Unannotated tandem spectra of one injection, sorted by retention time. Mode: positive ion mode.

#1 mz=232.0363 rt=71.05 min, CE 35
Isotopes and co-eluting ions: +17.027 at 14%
         m/e       height
-------------------------
     216.985        1.000

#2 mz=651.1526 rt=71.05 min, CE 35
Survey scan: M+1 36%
         m/e       height
-------------------------
     633.227        0.028
     632.294        0.027
     565.111        0.061
     519.216        0.614
     475.123        0.044
     433.229        0.055
     403.307        0.034
     271.076        1.000

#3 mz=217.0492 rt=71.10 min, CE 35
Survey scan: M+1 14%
         m/e       height
-------------------------
     201.997        1.000
     188.995        0.578
     173.049        0.120
     161.025        0.110

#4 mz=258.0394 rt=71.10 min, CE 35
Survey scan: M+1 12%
         m/e       height
-------------------------
     251.079        1.000
     246.018        0.128
     243.245        0.087
     240.129        0.232
     239.165        0.306
     230.163        0.138
     229.005        0.129
     214.163        0.073
     211.250        0.086
     175.225        0.061

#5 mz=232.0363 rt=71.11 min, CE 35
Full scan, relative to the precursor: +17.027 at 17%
         m/e       height
-------------------------
     216.992        1.000

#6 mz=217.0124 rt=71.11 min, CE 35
         m/e       height
-------------------------
     201.960        1.000
     189.025        0.562
     172.967        0.129
     161.029        0.091

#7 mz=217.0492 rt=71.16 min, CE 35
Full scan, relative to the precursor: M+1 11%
         m/e       height
-------------------------
     202.039        1.000
     189.016        0.352
     173.047        0.158
     161.062        0.057

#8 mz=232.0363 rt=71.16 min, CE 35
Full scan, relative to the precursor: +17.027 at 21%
         m/e       height
-------------------------
     217.016        1.000

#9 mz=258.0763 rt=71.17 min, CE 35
         m/e       height
-------------------------
     250.965        1.000
     246.036        0.246
     240.087        0.175
     239.132        0.201
     234.972        0.043
     230.131        0.098
     229.086        0.117
     217.146        0.056
     212.092        0.059
     147.035        0.048

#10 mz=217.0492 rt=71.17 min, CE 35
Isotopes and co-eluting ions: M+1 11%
         m/e       height
-------------------------
     203.010        0.399
     202.000        1.000
     190.076        0.114
     188.980        0.082
     174.101        0.049
     172.976        0.132
     160.935        0.022

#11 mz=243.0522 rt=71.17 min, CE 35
         m/e       height
-------------------------
     237.829        0.054
     235.981        1.000
     229.774        0.248
     228.887        0.096
     225.133        0.064
     222.163        0.414
     215.988        0.223
     215.071        0.083
     188.029        0.103
     173.063        0.050

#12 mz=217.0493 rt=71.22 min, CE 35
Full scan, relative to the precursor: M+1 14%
         m/e       height
-------------------------
     203.019        0.950
     201.996        1.000
     190.060        0.175
     188.979        0.065
     174.047        0.128
     172.995        0.144
     162.064        0.028
     161.040        0.030

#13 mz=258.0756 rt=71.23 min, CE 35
         m/e       height
-------------------------
     250.982        1.000
     246.951        0.055
     240.146        0.100
     239.216        0.335
     237.233        0.130
     230.009        0.055
     229.147        0.104
     217.031        0.115
     215.024        0.068
     172.992        0.093

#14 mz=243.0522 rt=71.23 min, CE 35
         m/e       height
-------------------------
     237.955        0.054
     236.727        0.048
     235.926        1.000
     231.154        0.162
     230.165        0.124
     229.150        0.266
     215.944        0.152
     215.088        0.072
     187.895        0.203
     173.021        0.032

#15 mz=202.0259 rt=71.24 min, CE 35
         m/e       height
-------------------------
     173.988        1.000
     146.033        0.044

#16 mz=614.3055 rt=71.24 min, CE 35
         m/e       height
-------------------------
     596.424        0.721
     595.242        0.505
     569.460        0.221
     558.740        0.352
     478.234        0.208
     397.183        0.564
     368.136        0.241
     367.313        1.000
     350.190        0.555
     349.162        0.600

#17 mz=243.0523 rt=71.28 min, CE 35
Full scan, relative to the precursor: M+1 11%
         m/e       height
-------------------------
     238.079        0.086
     235.986        1.000
     228.054        0.091
     223.176        0.023
     221.792        0.171
     217.008        0.024
     216.066        0.151
     215.065        0.060
     205.994        0.027
     187.964        0.128

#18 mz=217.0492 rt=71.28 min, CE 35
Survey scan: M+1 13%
         m/e       height
-------------------------
     203.084        1.000
     202.014        0.756
     190.046        0.122
     189.043        0.038
     174.095        0.144
     172.994        0.118

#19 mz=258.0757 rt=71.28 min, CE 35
         m/e       height
-------------------------
     250.983        1.000
     247.011        0.145
     245.964        0.681
     240.116        0.261
     239.105        0.596
     237.252        0.875
     230.025        0.129
     229.138        0.337
     217.041        0.296
     201.203        0.115

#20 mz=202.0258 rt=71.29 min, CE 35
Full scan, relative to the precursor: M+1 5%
         m/e       height
-------------------------
     173.979        1.000
     146.076        0.046

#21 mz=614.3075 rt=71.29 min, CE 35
         m/e       height
-------------------------
     596.571        0.600
     595.633        0.909
     593.356        0.231
     582.917        0.195
     578.562        0.291
     368.197        0.716
     367.182        1.000
     350.246        0.210
     349.244        0.356
     307.889        0.194

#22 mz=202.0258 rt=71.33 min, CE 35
         m/e       height
-------------------------
     174.062        1.000
     145.974        0.034

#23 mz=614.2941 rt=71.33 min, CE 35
         m/e       height
-------------------------
     596.432        0.394
     595.327        1.000
     581.112        0.282
     568.200        0.206
     554.878        0.233
     553.459        0.214
     398.207        0.354
     367.156        0.547
     350.104        0.194
     349.213        0.517

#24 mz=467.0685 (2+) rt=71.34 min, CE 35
         m/e       height
-------------------------
     379.255        0.024
     368.644        0.020
     367.550        0.051
     359.171        1.000

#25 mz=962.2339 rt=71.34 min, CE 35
         m/e       height
-------------------------
     943.882        0.429
     943.217        1.000
     929.751        0.367
     926.659        0.379
     916.848        0.307
     879.416        0.331
     871.752        0.287
     817.761        0.508
     767.263        0.467
     690.514        0.276

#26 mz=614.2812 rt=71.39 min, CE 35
         m/e       height
-------------------------
     596.335        0.996
     595.395        1.000
     582.288        0.296
     581.346        0.695
     569.187        0.579
     567.360        0.257
     491.363        0.754
     432.439        0.250
     398.162        0.293
     349.305        0.357

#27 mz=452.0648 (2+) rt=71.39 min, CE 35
         m/e       height
-------------------------
     364.254        0.037
     355.260        0.035
     354.129        0.032
     352.768        0.226
     344.255        1.000

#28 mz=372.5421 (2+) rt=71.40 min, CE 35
         m/e       height
-------------------------
     363.388        0.023
     360.526        0.046
     357.956        0.024
     355.259        0.037
     354.232        0.061
     351.994        1.000
     331.062        0.044

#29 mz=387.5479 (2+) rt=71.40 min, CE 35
         m/e       height
-------------------------
     378.159        0.030
     376.736        0.027
     375.428        0.151
     369.159        0.180
     367.015        1.000
     345.964        0.050
     343.112        0.044
     279.108        0.046
     246.043        0.044
     216.990        0.036

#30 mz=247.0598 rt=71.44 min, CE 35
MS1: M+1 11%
         m/e       height
-------------------------
     231.975        1.000
     216.985        0.032

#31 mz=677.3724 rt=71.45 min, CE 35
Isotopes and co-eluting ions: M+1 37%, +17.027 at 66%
         m/e       height
-------------------------
     659.201        1.000
     658.232        0.148
     645.480        0.148
     633.341        0.150
     631.147        0.144
     573.386        0.089
     511.477        0.130
     479.498        0.182
     422.868        0.124
     230.946        0.122

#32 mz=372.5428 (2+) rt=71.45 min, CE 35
         m/e       height
-------------------------
     360.557        0.051
     355.237        0.049
     354.265        0.061
     352.119        1.000
     331.103        0.035

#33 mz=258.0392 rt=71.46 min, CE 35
         m/e       height
-------------------------
     251.201        0.541
     246.101        0.358
     240.226        1.000
     239.104        0.428
     237.938        0.516
     236.875        0.324
     230.163        0.440
     229.230        0.295
     217.059        0.474
     202.183        0.141

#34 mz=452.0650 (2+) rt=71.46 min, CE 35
         m/e       height
-------------------------
     364.336        0.027
     355.400        0.030
     354.295        0.029
     352.756        0.255
     344.258        1.000

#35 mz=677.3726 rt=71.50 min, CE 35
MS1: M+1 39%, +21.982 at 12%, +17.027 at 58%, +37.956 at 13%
         m/e       height
-------------------------
     659.665        0.521
     659.003        1.000
     653.832        0.353
     645.555        0.381
     641.298        0.241
     629.664        0.244
     605.475        0.311
     479.367        0.254
     475.345        0.293
     433.209        0.237

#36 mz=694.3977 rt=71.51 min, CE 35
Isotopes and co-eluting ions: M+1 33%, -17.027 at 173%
         m/e       height
-------------------------
     676.466        1.000
     666.593        0.179
     648.213        0.210
     550.453        0.358
     549.396        0.237
     516.203        0.242
     497.527        0.466
     478.060        0.256
     385.324        0.398
     353.415        0.246

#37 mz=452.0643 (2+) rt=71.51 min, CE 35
         m/e       height
-------------------------
     364.276        0.036
     354.665        0.020
     353.715        0.048
     352.641        0.202
     344.203        1.000

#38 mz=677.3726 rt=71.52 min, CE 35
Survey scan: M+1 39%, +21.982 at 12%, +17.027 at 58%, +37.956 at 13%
         m/e       height
-------------------------
     660.468        1.000
     659.614        0.532
     641.685        0.254
     624.958        0.132
     606.428        0.153
     506.667        0.179
     463.389        0.205
     453.378        0.165
     425.225        0.218
     282.170        0.154

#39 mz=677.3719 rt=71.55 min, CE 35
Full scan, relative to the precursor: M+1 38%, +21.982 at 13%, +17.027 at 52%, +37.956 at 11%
         m/e       height
-------------------------
     659.583        1.000
     658.859        0.277
     595.766        0.225
     583.077        0.274
     545.207        0.222
     539.725        0.278
     538.620        0.298
     492.897        0.276
     462.288        0.219
     353.432        0.221

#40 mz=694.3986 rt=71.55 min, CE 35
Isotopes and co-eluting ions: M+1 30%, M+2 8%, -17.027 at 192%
         m/e       height
-------------------------
     676.444        0.530
     675.720        0.409
     674.964        0.583
     661.594        0.594
     658.731        1.000
     652.676        0.405
     632.915        0.407
     602.494        0.386
     549.956        0.631
     497.494        0.396

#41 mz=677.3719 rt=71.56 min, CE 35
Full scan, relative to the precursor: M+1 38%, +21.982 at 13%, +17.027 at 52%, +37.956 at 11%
         m/e       height
-------------------------
     664.041        0.246
     660.518        1.000
     659.521        0.977
     646.540        0.243
     599.754        0.246
     587.484        0.298
     569.531        0.242
     531.150        0.324
     461.945        0.392
     284.250        0.272

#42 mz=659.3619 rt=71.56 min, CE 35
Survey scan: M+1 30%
         m/e       height
-------------------------
     641.255        0.330
     497.383        0.295
     479.418        1.000
     461.304        0.616
     443.379        0.939
     377.308        0.356
     369.330        0.558
     351.296        0.455
     335.340        0.808
     303.338        0.217

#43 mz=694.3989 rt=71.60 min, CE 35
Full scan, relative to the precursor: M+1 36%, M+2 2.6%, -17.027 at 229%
         m/e       height
-------------------------
     676.879        0.482
     676.077        0.801
     619.470        0.380
     522.285        0.620
     521.208        1.000
     518.028        0.400
     497.525        0.653
     454.307        0.630
     329.889        0.508
     290.316        0.453

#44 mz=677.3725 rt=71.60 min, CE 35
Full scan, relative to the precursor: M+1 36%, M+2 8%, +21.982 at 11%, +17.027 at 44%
         m/e       height
-------------------------
     669.094        0.250
     660.556        0.910
     659.948        1.000
     641.499        0.265
     634.408        0.417
     596.734        0.476
     575.841        0.239
     516.417        0.372
     505.496        0.254
     360.295        0.383

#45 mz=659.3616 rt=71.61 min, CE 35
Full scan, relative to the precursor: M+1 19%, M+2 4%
         m/e       height
-------------------------
     497.410        0.320
     479.413        0.898
     461.342        0.771
     443.377        1.000
     419.325        0.311
     387.378        0.216
     377.416        0.308
     369.358        0.453
     351.405        0.347
     335.271        0.807

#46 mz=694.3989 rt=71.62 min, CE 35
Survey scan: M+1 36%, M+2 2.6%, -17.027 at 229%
         m/e       height
-------------------------
     677.684        1.000
     676.774        0.892
     635.636        0.279
     533.551        0.418
     531.673        0.193
     479.151        0.744
     449.025        0.224
     414.093        0.189
     385.291        0.205
     342.402        0.210

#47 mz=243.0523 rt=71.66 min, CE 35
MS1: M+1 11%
         m/e       height
-------------------------
     236.097        0.818
     228.055        0.442
     225.112        0.684
     215.112        0.870
     187.162        0.848
     173.150        1.000
     161.170        0.664
     158.999        0.661
     147.011        0.490
     120.958        0.425

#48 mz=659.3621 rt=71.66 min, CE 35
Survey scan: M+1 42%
         m/e       height
-------------------------
     641.239        0.261
     497.281        0.260
     479.418        0.828
     461.425        0.678
     443.375        1.000
     425.363        0.241
     377.301        0.384
     369.365        0.473
     351.239        0.482
     335.306        0.842

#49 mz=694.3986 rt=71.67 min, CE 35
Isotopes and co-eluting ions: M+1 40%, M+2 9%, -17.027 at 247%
         m/e       height
-------------------------
     677.749        0.782
     677.148        1.000
     671.957        0.193
     660.383        0.126
     659.527        0.269
     656.778        0.158
     505.440        0.141
     479.056        0.235
     449.245        0.127
     425.357        0.123

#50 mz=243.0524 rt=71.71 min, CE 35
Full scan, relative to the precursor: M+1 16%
         m/e       height
-------------------------
     225.128        1.000
     216.090        0.253
     215.157        0.740
     201.178        0.644
     187.195        0.454
     173.111        0.855
     161.054        0.640
     159.094        0.335
     147.058        0.285
     133.114        0.309

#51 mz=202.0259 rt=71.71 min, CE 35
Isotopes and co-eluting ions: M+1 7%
         m/e       height
-------------------------
     173.976        1.000
     146.042        0.043

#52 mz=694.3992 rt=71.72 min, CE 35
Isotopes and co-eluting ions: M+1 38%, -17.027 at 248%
         m/e       height
-------------------------
     677.358        1.000
     663.091        0.193
     659.396        0.167
     637.399        0.188
     614.944        0.239
     613.918        0.309
     603.480        0.140
     597.474        0.253
     581.041        0.197
     554.370        0.120

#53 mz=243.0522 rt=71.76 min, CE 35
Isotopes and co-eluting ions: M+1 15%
         m/e       height
-------------------------
     225.150        1.000
     215.083        0.372
     201.180        0.253
     187.194        0.469
     175.144        0.219
     173.138        0.507
     161.193        0.325
     159.121        0.240
     147.037        0.279
     145.073        0.214

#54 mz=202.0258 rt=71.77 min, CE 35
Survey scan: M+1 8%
         m/e       height
-------------------------
     173.979        1.000
     146.041        0.032

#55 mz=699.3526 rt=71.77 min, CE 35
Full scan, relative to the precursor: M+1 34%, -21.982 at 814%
         m/e       height
-------------------------
     538.400        0.102
     537.422        1.000
     421.177        0.029
     365.137        0.062

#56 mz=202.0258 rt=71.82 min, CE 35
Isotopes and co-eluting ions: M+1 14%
         m/e       height
-------------------------
     174.081        1.000
     145.983        0.038

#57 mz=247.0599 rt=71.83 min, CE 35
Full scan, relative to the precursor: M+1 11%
         m/e       height
-------------------------
     232.010        1.000
     217.045        0.031

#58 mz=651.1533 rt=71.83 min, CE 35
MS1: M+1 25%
         m/e       height
-------------------------
     633.422        0.032
     632.453        0.024
     565.123        0.069
     519.150        0.584
     475.185        0.039
     433.239        0.057
     403.149        0.022
     271.091        1.000

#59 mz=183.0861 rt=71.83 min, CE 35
         m/e       height
-------------------------
     168.040        0.033
     165.031        1.000
     155.158        0.024
     146.984        0.540
     141.905        0.131
     129.021        0.091
     123.064        0.023
     111.011        0.025
      98.982        0.024
      69.022        0.032

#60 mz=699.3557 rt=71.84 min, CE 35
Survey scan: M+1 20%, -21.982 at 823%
         m/e       height
-------------------------
     538.439        0.101
     537.432        1.000
     421.140        0.027
     365.132        0.050
     347.196        0.032

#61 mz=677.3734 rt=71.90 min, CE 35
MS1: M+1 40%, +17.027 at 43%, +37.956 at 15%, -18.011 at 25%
         m/e       height
-------------------------
     659.534        1.000
     658.613        0.467
     640.046        0.139
     622.934        0.115
     587.242        0.122
     531.214        0.139
     515.623        0.215
     496.530        0.122
     404.434        0.127
     367.317        0.113

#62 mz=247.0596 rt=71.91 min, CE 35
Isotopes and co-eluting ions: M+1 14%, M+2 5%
         m/e       height
-------------------------
     231.992        1.000
     216.997        0.030

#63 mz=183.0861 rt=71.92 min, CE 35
         m/e       height
-------------------------
     164.964        1.000
     146.990        0.563
     141.945        0.106
     129.031        0.102
     123.022        0.021
     111.033        0.037
      99.047        0.031
      69.013        0.047

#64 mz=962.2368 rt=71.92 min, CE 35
         m/e       height
-------------------------
     943.574        1.000
     899.592        0.365
     879.465        0.388
     858.810        0.437
     851.389        0.425
     817.177        0.842
     777.239        0.413
     719.760        0.358
     489.594        0.502
     472.996        0.346

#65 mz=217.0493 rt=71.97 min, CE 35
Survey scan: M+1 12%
         m/e       height
-------------------------
     203.072        0.036
     201.981        1.000
     189.068        0.042
     173.061        0.130

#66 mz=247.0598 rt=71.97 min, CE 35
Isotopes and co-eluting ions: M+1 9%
         m/e       height
-------------------------
     231.991        1.000
     217.035        0.030

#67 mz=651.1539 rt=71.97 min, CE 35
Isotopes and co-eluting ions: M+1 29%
         m/e       height
-------------------------
     633.484        0.025
     632.289        0.030
     565.044        0.064
     519.171        0.608
     475.142        0.042
     433.125        0.056
     403.142        0.027
     271.078        1.000

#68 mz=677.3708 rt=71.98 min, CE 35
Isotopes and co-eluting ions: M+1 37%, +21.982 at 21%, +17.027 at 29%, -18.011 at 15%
         m/e       height
-------------------------
     660.027        0.148
     659.165        1.000
     653.754        0.119
     641.665        0.117
     631.327        0.092
     533.500        0.165
     515.339        0.127
     480.208        0.090
     471.190        0.090
     271.164        0.100

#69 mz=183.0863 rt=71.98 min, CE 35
         m/e       height
-------------------------
     164.951        1.000
     146.953        0.597
     141.966        0.096
     129.028        0.088
     123.116        0.030
     110.948        0.027
      99.015        0.037
      68.980        0.039

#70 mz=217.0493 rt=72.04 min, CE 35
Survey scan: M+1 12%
         m/e       height
-------------------------
     202.077        1.000
     188.998        0.053
     173.010        0.142
     117.063        0.021

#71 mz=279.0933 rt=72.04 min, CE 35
         m/e       height
-------------------------
     261.272        0.020
     235.004        0.024
     219.134        0.064
     202.023        0.044
     201.022        1.000

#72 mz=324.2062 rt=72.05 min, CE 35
         m/e       height
-------------------------
     306.235        0.049
     268.178        1.000
     212.122        0.026
     100.082        0.022

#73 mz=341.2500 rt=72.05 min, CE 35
         m/e       height
-------------------------
     323.219        1.000
     305.327        0.026
     247.300        0.045
     135.050        0.028
     120.981        0.027
     109.107        0.021

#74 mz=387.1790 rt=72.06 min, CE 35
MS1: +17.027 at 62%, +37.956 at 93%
         m/e       height
-------------------------
     369.309        0.647
     281.079        1.000
     265.074        0.349
     263.102        0.635
     245.043        0.193
     232.963        0.177
     201.008        0.457
     144.949        0.243
     127.044        0.482
     118.980        0.309

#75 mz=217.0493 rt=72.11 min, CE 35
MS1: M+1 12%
         m/e       height
-------------------------
     201.955        1.000
     189.055        0.045
     172.953        0.116
     161.014        0.025

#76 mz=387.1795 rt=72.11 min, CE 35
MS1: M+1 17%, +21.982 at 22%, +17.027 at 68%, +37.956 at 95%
         m/e       height
-------------------------
     369.248        0.346
     281.080        1.000
     265.190        0.361
     263.031        0.519
     245.086        0.166
     233.035        0.154
     201.082        0.438
     145.063        0.116
     126.896        0.390
     119.031        0.310

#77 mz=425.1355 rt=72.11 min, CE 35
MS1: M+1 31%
         m/e       height
-------------------------
     416.386        0.183
     407.404        1.000
     406.253        0.786
     389.391        0.272
     379.115        0.208
     367.366        0.176
     365.184        0.431
     364.176        0.152
     275.313        0.150
     222.058        0.159

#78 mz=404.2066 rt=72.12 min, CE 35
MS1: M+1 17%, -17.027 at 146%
         m/e       height
-------------------------
     387.039        1.000
     385.385        0.031
     341.193        0.020

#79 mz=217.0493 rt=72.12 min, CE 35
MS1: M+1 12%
         m/e       height
-------------------------
     203.012        1.000
     202.009        0.666
     190.064        0.054
     188.954        0.028
     174.095        0.126
     173.006        0.095
     148.068        0.021
     146.077        0.023
     122.067        0.046
     105.027        0.034

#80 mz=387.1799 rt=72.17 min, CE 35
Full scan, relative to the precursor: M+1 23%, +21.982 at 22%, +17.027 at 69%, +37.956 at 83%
         m/e       height
-------------------------
     369.067        0.221
     281.142        1.000
     265.118        0.406
     263.021        0.501
     245.094        0.140
     233.129        0.164
     201.169        0.291
     136.995        0.112
     126.988        0.399
     119.034        0.365

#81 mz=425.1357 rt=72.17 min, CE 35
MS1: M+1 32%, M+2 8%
         m/e       height
-------------------------
     407.282        1.000
     406.418        0.499
     397.011        0.252
     389.299        0.224
     367.404        0.286
     320.182        0.169
     317.239        0.236
     298.281        0.178
     245.158        0.185
     185.049        0.178

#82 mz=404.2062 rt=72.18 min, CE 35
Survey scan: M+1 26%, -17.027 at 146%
         m/e       height
-------------------------
     387.138        1.000

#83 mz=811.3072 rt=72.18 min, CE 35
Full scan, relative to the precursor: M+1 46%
         m/e       height
-------------------------
     793.326        0.567
     792.661        1.000
     791.943        0.245
     788.954        0.294
     681.360        0.244
     672.310        0.242
     648.643        0.357
     647.203        0.263
     527.503        0.260
     492.540        0.282

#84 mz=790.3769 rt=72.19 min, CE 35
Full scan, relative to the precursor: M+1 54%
         m/e       height
-------------------------
     772.440        0.792
     771.665        0.521
     758.535        0.333
     730.161        0.390
     721.821        0.292
     702.867        0.258
     670.277        0.368
     649.518        0.235
     628.449        1.000
     626.824        0.459

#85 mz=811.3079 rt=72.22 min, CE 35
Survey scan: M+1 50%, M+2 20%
         m/e       height
-------------------------
     802.415        0.410
     793.520        1.000
     792.673        0.841
     778.577        0.271
     747.791        0.290
     635.200        0.348
     597.252        0.323
     595.360        0.322
     375.136        0.338
     245.095        0.268

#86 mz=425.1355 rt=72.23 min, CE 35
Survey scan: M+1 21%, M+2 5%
         m/e       height
-------------------------
     407.345        1.000
     406.659        0.333
     387.339        0.435
     380.137        0.561
     378.331        0.435
     336.662        0.296
     326.269        0.235
     325.161        0.367
     317.196        0.307
     304.936        0.638

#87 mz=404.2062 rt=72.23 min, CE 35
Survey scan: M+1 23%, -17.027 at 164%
         m/e       height
-------------------------
     387.044        1.000
     369.224        0.025

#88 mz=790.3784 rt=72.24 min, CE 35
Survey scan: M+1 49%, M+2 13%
         m/e       height
-------------------------
     772.645        0.414
     771.931        1.000
     758.331        0.882
     708.613        0.443
     659.375        0.335
     648.592        0.479
     632.436        0.285
     628.379        0.805
     610.315        0.298
     591.363        0.284

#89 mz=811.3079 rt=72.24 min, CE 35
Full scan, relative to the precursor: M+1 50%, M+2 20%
         m/e       height
-------------------------
     794.229        0.533
     793.463        0.797
     792.497        0.841
     779.676        1.000
     749.263        0.576
     710.938        0.494
     639.609        0.543
     585.712        0.515
     445.016        0.431
     426.383        0.427

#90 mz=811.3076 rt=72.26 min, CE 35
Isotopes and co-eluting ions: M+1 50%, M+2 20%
         m/e       height
-------------------------
     793.536        0.903
     792.519        1.000
     764.944        0.221
     753.162        0.266
     750.182        0.158
     739.924        0.253
     709.585        0.188
     696.865        0.219
     532.299        0.164
     523.355        0.175

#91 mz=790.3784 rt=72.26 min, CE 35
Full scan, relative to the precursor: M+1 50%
         m/e       height
-------------------------
     772.802        0.302
     771.964        1.000
     771.147        0.289
     755.537        0.313
     746.851        0.265
     686.841        0.401
     661.511        0.260
     628.571        0.854
     544.085        0.413
     464.013        0.306

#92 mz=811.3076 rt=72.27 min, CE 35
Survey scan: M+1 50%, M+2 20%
         m/e       height
-------------------------
     794.965        0.213
     794.228        0.635
     793.537        1.000
     784.561        0.174
     753.639        0.275
     739.437        0.198
     728.595        0.525
     725.868        0.218
     719.770        0.221
     426.454        0.187

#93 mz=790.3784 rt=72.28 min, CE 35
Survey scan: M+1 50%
         m/e       height
-------------------------
     773.481        1.000
     772.835        0.340
     761.505        0.264
     755.106        0.271
     747.510        0.358
     723.822        0.341
     709.662        0.259
     657.388        0.448
     649.562        0.452
     629.321        0.278

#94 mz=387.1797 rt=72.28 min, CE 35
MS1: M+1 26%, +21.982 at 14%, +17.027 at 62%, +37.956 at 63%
         m/e       height
-------------------------
     282.160        1.000
     281.102        0.954
     266.211        0.604
     265.132        0.424
     264.104        0.961
     263.085        0.546
     233.976        0.407
     202.074        0.472
     127.023        0.742
     118.985        0.533

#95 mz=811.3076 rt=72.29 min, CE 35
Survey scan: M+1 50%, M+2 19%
         m/e       height
-------------------------
     794.298        1.000
     793.490        0.714
     766.219        0.215
     749.578        0.268
     729.802        0.284
     713.701        0.517
     670.598        0.274
     650.543        0.210
     619.081        0.338
     426.364        0.248

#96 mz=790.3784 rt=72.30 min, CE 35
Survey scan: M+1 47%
         m/e       height
-------------------------
     773.461        1.000
     759.482        0.220
     747.291        0.193
     727.602        0.273
     711.738        0.276
     654.392        0.167
     639.559        0.262
     621.569        0.220
     588.269        0.185
     468.390        0.197

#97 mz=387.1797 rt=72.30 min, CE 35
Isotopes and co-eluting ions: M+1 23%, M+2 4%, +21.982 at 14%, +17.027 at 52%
         m/e       height
-------------------------
     282.210        0.462
     281.137        1.000
     266.292        0.314
     265.057        0.299
     264.025        0.405
     263.097        0.580
     145.052        0.205
     137.083        0.234
     127.007        0.507
     119.044        0.314

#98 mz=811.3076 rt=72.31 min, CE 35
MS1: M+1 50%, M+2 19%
         m/e       height
-------------------------
     804.564        0.379
     795.194        1.000
     794.263        0.641
     767.057        0.225
     732.431        0.361
     666.833        0.216
     631.074        0.673
     441.192        0.471
     409.231        0.403
     400.196        0.212

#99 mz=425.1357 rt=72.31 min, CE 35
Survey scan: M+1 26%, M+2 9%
         m/e       height
-------------------------
     417.455        0.285
     416.723        0.250
     408.266        0.967
     407.234        1.000
     365.327        0.990
     357.388        0.194
     343.323        0.205
     326.214        0.215
     322.211        0.242
     263.049        0.274

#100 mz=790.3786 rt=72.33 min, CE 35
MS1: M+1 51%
         m/e       height
-------------------------
     773.006        1.000
     771.567        0.176
     769.003        0.231
     759.328        0.153
     755.611        0.250
     752.959        0.165
     701.607        0.143
     657.092        0.282
     607.044        0.146
     511.614        0.161

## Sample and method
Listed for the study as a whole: Petroselinum crispum, blank sample
MS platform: LTQ-FT (Thermo Fisher Scientific)
This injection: treatment: cultivation shelf grown; cultivar: Paramount; organism: Petroselinum crispum; tissue: shoot
Title: LC-MS analysis of parsley
